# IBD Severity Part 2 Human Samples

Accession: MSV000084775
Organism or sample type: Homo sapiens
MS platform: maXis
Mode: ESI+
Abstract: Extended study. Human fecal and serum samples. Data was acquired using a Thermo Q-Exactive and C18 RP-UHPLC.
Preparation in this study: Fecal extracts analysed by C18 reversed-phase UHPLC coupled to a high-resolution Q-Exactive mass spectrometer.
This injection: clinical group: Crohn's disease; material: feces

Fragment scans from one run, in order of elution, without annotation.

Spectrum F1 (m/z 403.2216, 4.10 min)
133.085 ... 100%, 89.059 ... 98%, 177.112 ... 60%, 144.075 ... 41%, 196.086 ... 34%, 174.072 ... 29%, 137.061 ... 26%, 139.053 ... 24%, 131.065 ... 18%, 277.095 ... 18%, 188.106 ... 18%, 161.067 ... 14%, 152.059 ... 13%, 134.090 ... 11%, 221.135 ... 10%, 240.116 ... 9%, 207.057 ... 9%, 80.054 ... 9%

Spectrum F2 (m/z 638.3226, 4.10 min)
604.335 ... 100%, 604.838 ... 59%, 612.318 ... 52%, 345.145 ... 41%, 612.818 ... 38%, 605.341 ... 19%, 470.229 ... 18%, 613.317 ... 12%, 346.146 ... 8%, 229.153 ... 7%, 605.839 ... 7%, 634.837 ... 6%, 613.824 ... 4%, 471.235 ... 4%, 590.303 ... 3%, 514.222 ... 3%, 635.344 ... 3%, 614.322 ... 3%, 515.222 ... 3%, 469.220 ... 3%, 583.302 ... 3%, 132.102 ... 2%

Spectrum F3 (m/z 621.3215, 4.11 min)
373.175 ... 100%, 540.007 ... 39%, 465.224 ... 31%, 464.217 ... 30%, 374.179 ... 24%, 466.228 ... 15%, 558.018 ... 15%, 496.243 ... 14%, 477.987 ... 14%, 589.299 ... 9%, 133.085 ... 9%, 393.969 ... 8%, 144.077 ... 8%, 475.992 ... 7%, 541.008 ... 7%, 415.971 ... 7%, 497.247 ... 7%, 357.146 ... 7%, 455.988 ... 7%, 331.954 ... 6%, 177.110 ... 6%, 375.181 ... 5%

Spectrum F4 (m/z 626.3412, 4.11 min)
623.342 ... 100%, 623.846 ... 55%, 133.085 ... 35%, 624.351 ... 28%, 623.035 ... 25%, 144.077 ... 21%, 188.103 ... 20%, 166.091 ... 20%, 89.060 ... 19%, 177.112 ... 14%, 210.116 ... 14%

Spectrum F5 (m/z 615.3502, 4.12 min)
133.086 ... 100%, 166.090 ... 70%, 144.077 ... 68%, 177.112 ... 52%, 188.104 ... 52%, 89.059 ... 51%, 210.117 ... 32%, 221.139 ... 23%, 232.129 ... 17%, 254.143 ... 11%, 613.306 ... 9%, 134.089 ... 6%, 309.190 ... 5%, 178.116 ... 5%, 265.164 ... 5%, 615.359 ... 5%, 276.156 ... 5%, 87.044 ... 5%, 612.327 ... 5%, 117.090 ... 4%, 131.070 ... 4%, 283.177 ... 4%

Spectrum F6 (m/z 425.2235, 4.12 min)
423.224 ... 100%, 240.112 ... 4%, 133.086 ... 3%, 218.100 ... 3%, 233.071 ... 2%, 177.113 ... 2%, 277.093 ... 2%, 321.124 ... 2%, 196.085 ... 2%, 365.150 ... 2%

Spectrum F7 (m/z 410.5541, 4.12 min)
89.060 ... 100%, 133.086 ... 92%, 177.112 ... 50%, 124.081 ... 36%, 408.883 ... 32%, 102.067 ... 29%, 144.076 ... 27%, 73.028 ... 22%, 349.187 ... 19%, 221.137 ... 17%, 80.053 ... 15%, 166.091 ... 12%, 393.212 ... 11%, 90.062 ... 10%, 146.093 ... 9%, 87.045 ... 8%, 168.105 ... 8%, 134.090 ... 7%, 117.092 ... 7%, 131.071 ... 5%, 188.104 ... 5%, 391.192 ... 5%

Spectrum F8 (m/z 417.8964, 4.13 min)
89.059 ... 100%, 133.087 ... 98%, 144.076 ... 82%, 177.112 ... 78%, 166.090 ... 54%, 221.139 ... 30%, 188.102 ... 29%, 174.073 ... 27%, 137.062 ... 25%, 262.125 ... 23%, 196.086 ... 19%, 161.063 ... 18%, 152.060 ... 15%, 240.113 ... 14%, 143.065 ... 13%, 178.115 ... 12%, 218.100 ... 10%

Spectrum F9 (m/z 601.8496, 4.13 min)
133.086 ... 100%, 177.112 ... 56%, 89.059 ... 51%, 155.099 ... 22%, 124.080 ... 22%, 102.067 ... 17%, 221.139 ... 16%, 146.094 ... 14%, 199.126 ... 12%, 87.044 ... 8%, 80.054 ... 6%, 175.097 ... 6%, 243.151 ... 6%, 168.107 ... 5%, 265.164 ... 4%, 131.070 ... 4%, 134.089 ... 4%, 111.073 ... 4%, 117.091 ... 4%, 178.115 ... 4%, 73.029 ... 3%, 188.103 ... 2%

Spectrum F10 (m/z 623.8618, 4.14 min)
622.035 ... 100%, 133.087 ... 40%, 177.113 ... 20%, 89.060 ... 17%, 155.100 ... 8%, 124.082 ... 7%, 221.140 ... 6%, 102.068 ... 6%, 199.128 ... 4%, 373.180 ... 4%, 497.255 ... 4%, 589.306 ... 4%, 188.105 ... 3%, 166.091 ... 3%, 144.078 ... 3%, 131.071 ... 3%, 175.097 ... 3%, 591.324 ... 2%, 232.133 ... 2%, 146.094 ... 2%, 210.118 ... 2%, 265.166 ... 2%

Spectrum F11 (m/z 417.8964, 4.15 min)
133.087 ... 100%, 89.060 ... 77%, 177.114 ... 36%, 124.081 ... 36%, 102.069 ... 27%, 73.028 ... 21%, 144.078 ... 15%, 80.054 ... 14%, 166.093 ... 11%, 221.140 ... 10%, 137.064 ... 10%, 111.071 ... 8%, 174.073 ... 7%, 155.098 ... 7%, 134.089 ... 6%, 87.044 ... 6%, 196.088 ... 5%, 117.091 ... 5%, 152.060 ... 5%, 131.069 ... 4%, 210.119 ... 4%, 146.092 ... 4%

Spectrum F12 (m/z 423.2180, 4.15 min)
133.087 ... 100%, 89.060 ... 70%, 177.114 ... 38%, 144.078 ... 31%, 102.068 ... 28%, 124.081 ... 20%, 80.055 ... 19%, 146.094 ... 13%, 221.140 ... 13%, 166.092 ... 12%, 73.029 ... 11%, 393.212 ... 10%, 420.741 ... 10%, 420.240 ... 9%, 349.186 ... 9%, 87.044 ... 8%, 240.115 ... 8%, 168.109 ... 8%, 134.089 ... 7%, 178.118 ... 6%, 265.167 ... 6%, 277.098 ... 6%

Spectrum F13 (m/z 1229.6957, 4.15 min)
635.290 ... 100%, 591.326 ... 54%, 636.293 ... 32%, 592.327 ... 21%, 613.301 ... 20%, 1226.615 ... 18%, 614.305 ... 17%, 637.296 ... 16%, 615.300 ... 15%, 1076.960 ... 12%, 982.852 ... 11%

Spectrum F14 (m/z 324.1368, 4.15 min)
125.084 ... 100%, 124.076 ... 61%, 126.092 ... 49%, 110.062 ... 15%, 315.142 ... 7%, 262.106 ... 6%, 209.077 ... 6%, 279.029 ... 5%, 189.043 ... 5%, 90.064 ... 5%, 313.750 ... 4%, 133.032 ... 4%

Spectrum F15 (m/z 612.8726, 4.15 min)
133.087 ... 100%, 144.078 ... 69%, 166.092 ... 60%, 89.060 ... 57%, 177.113 ... 53%, 188.105 ... 35%, 365.151 ... 35%, 591.325 ... 29%, 343.169 ... 23%, 490.239 ... 23%, 210.117 ... 22%, 221.140 ... 19%, 232.131 ... 14%, 592.331 ... 14%, 131.071 ... 9%, 175.099 ... 8%, 611.336 ... 8%, 366.157 ... 8%, 491.242 ... 8%, 283.180 ... 7%, 325.155 ... 7%, 134.088 ... 7%

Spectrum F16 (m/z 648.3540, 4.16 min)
645.359 ... 100%, 645.865 ... 61%, 133.087 ... 48%, 646.369 ... 33%, 89.060 ... 28%, 166.091 ... 26%, 144.078 ... 25%, 177.114 ... 23%, 188.104 ... 22%, 210.119 ... 16%, 232.130 ... 14%

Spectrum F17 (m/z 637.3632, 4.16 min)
133.087 ... 100%, 144.078 ... 69%, 166.092 ... 68%, 89.060 ... 58%, 188.105 ... 53%, 177.113 ... 52%, 210.118 ... 34%, 232.132 ... 24%, 221.141 ... 19%, 254.145 ... 16%, 265.166 ... 9%, 175.097 ... 8%, 134.090 ... 7%, 635.286 ... 6%, 309.194 ... 6%, 276.158 ... 5%, 117.091 ... 5%, 178.116 ... 5%, 122.065 ... 4%, 283.177 ... 4%, 87.044 ... 4%, 199.127 ... 4%

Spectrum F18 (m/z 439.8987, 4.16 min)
437.903 ... 100%, 438.237 ... 73%, 133.086 ... 6%, 89.060 ... 5%, 423.228 ... 4%, 177.114 ... 4%, 240.114 ... 4%, 144.077 ... 4%, 277.099 ... 3%, 221.141 ... 2%

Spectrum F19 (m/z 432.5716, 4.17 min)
133.086 ... 100%, 144.078 ... 75%, 89.060 ... 75%, 177.114 ... 62%, 166.091 ... 52%, 188.105 ... 28%, 221.139 ... 24%, 137.063 ... 18%, 196.087 ... 16%, 174.073 ... 11%, 210.118 ... 10%, 232.132 ... 10%, 131.064 ... 9%, 254.144 ... 9%, 152.061 ... 9%, 102.068 ... 9%, 124.079 ... 8%, 265.167 ... 8%

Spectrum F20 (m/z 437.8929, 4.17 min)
133.086 ... 100%, 89.060 ... 83%, 144.077 ... 39%, 423.229 ... 38%, 177.114 ... 32%, 166.091 ... 29%, 218.101 ... 24%, 277.098 ... 21%, 196.087 ... 19%, 102.067 ... 17%, 251.082 ... 16%, 262.129 ... 14%, 233.070 ... 14%, 188.106 ... 14%, 375.205 ... 12%

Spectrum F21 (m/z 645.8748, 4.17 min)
133.087 ... 100%, 177.114 ... 58%, 166.091 ... 37%, 89.060 ... 36%, 210.118 ... 30%, 188.105 ... 28%, 144.078 ... 21%, 221.141 ... 18%, 637.375 ... 15%, 254.145 ... 14%, 155.101 ... 13%, 232.131 ... 13%, 199.126 ... 10%, 124.082 ... 10%, 644.021 ... 9%, 637.879 ... 9%, 276.158 ... 7%, 265.167 ... 6%, 102.068 ... 6%, 175.096 ... 6%, 117.092 ... 6%, 87.044 ... 5%

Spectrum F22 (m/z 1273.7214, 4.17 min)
591.316 ... 100%, 1269.821 ... 72%

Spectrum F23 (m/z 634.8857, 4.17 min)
133.087 ... 100%, 166.091 ... 81%, 144.078 ... 70%, 89.060 ... 58%, 177.114 ... 45%, 188.105 ... 41%, 210.118 ... 28%, 232.133 ... 22%, 221.140 ... 20%, 254.144 ... 9%, 175.096 ... 8%, 265.165 ... 7%, 87.045 ... 6%, 633.343 ... 6%, 131.071 ... 5%, 134.090 ... 5%, 611.336 ... 4%, 283.176 ... 4%, 613.340 ... 4%, 178.117 ... 4%, 309.194 ... 3%, 117.091 ... 3%

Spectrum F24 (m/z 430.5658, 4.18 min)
133.087 ... 100%, 89.060 ... 83%, 177.113 ... 39%, 102.068 ... 38%, 124.081 ... 28%, 144.078 ... 23%, 80.055 ... 22%, 166.091 ... 16%, 73.029 ... 14%, 87.044 ... 10%, 188.105 ... 9%, 221.142 ... 9%, 134.091 ... 8%, 146.095 ... 7%, 90.065 ... 5%, 131.071 ... 5%, 196.088 ... 4%, 152.061 ... 4%, 117.091 ... 4%, 155.101 ... 4%, 174.075 ... 4%, 111.074 ... 4%

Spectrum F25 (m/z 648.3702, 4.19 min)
648.364 ... 100%, 133.086 ... 69%, 177.112 ... 41%, 89.059 ... 30%, 155.099 ... 18%, 221.139 ... 15%, 124.080 ... 11%, 199.125 ... 11%, 146.094 ... 8%, 102.068 ... 8%, 87.044 ... 6%, 134.090 ... 5%, 265.164 ... 5%, 243.152 ... 4%, 175.097 ... 4%, 645.355 ... 4%, 645.858 ... 4%, 131.070 ... 4%, 168.107 ... 3%, 178.116 ... 3%, 80.054 ... 3%, 117.091 ... 3%

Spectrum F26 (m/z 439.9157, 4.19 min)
133.085 ... 100%, 89.059 ... 78%, 177.112 ... 44%, 437.899 ... 33%, 144.077 ... 33%, 124.081 ... 32%, 102.067 ... 26%, 438.235 ... 23%, 73.028 ... 16%, 146.094 ... 16%, 80.054 ... 15%, 166.089 ... 15%, 437.238 ... 14%, 221.137 ... 13%, 393.211 ... 9%, 349.182 ... 9%, 134.089 ... 7%, 188.103 ... 7%, 87.043 ... 7%, 178.118 ... 5%, 168.107 ... 5%, 131.070 ... 5%

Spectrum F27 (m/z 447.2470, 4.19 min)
133.086 ... 100%, 144.077 ... 79%, 89.060 ... 75%, 177.112 ... 61%, 166.089 ... 47%, 221.139 ... 26%, 188.104 ... 21%, 137.062 ... 20%, 174.073 ... 17%, 210.116 ... 14%, 143.067 ... 13%, 232.131 ... 12%, 196.087 ... 11%, 178.117 ... 9%, 437.239 ... 9%, 122.063 ... 8%, 262.130 ... 8%

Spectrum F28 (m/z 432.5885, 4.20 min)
133.086 ... 100%, 89.060 ... 89%, 102.068 ... 51%, 124.081 ... 41%, 73.028 ... 30%, 177.112 ... 27%, 80.055 ... 25%, 155.099 ... 16%, 87.043 ... 16%, 131.070 ... 6%, 144.076 ... 5%, 146.093 ... 5%, 178.113 ... 5%, 166.090 ... 4%, 221.140 ... 4%, 134.090 ... 4%, 111.074 ... 4%, 90.062 ... 3%, 58.042 ... 3%, 210.115 ... 3%, 159.104 ... 3%, 168.105 ... 2%

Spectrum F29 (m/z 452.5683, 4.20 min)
133.086 ... 100%, 89.060 ... 70%, 144.077 ... 64%, 177.111 ... 60%, 166.090 ... 25%, 438.236 ... 22%, 124.081 ... 21%, 117.091 ... 19%, 221.136 ... 18%, 437.902 ... 18%, 102.067 ... 17%, 188.106 ... 16%, 277.099 ... 15%, 137.062 ... 13%, 437.237 ... 12%, 262.126 ... 11%, 321.124 ... 11%, 218.097 ... 11%, 240.112 ... 11%

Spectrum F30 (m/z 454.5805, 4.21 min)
133.085 ... 100%, 89.059 ... 74%, 452.908 ... 63%, 177.112 ... 54%, 144.077 ... 34%, 124.080 ... 28%, 102.067 ... 28%, 166.089 ... 25%, 221.138 ... 17%, 80.054 ... 16%, 146.093 ... 11%, 437.237 ... 10%, 73.028 ... 10%, 188.103 ... 9%, 393.209 ... 8%, 349.182 ... 8%, 117.090 ... 7%, 134.090 ... 7%, 155.098 ... 7%, 87.043 ... 6%, 90.062 ... 5%, 178.114 ... 5%
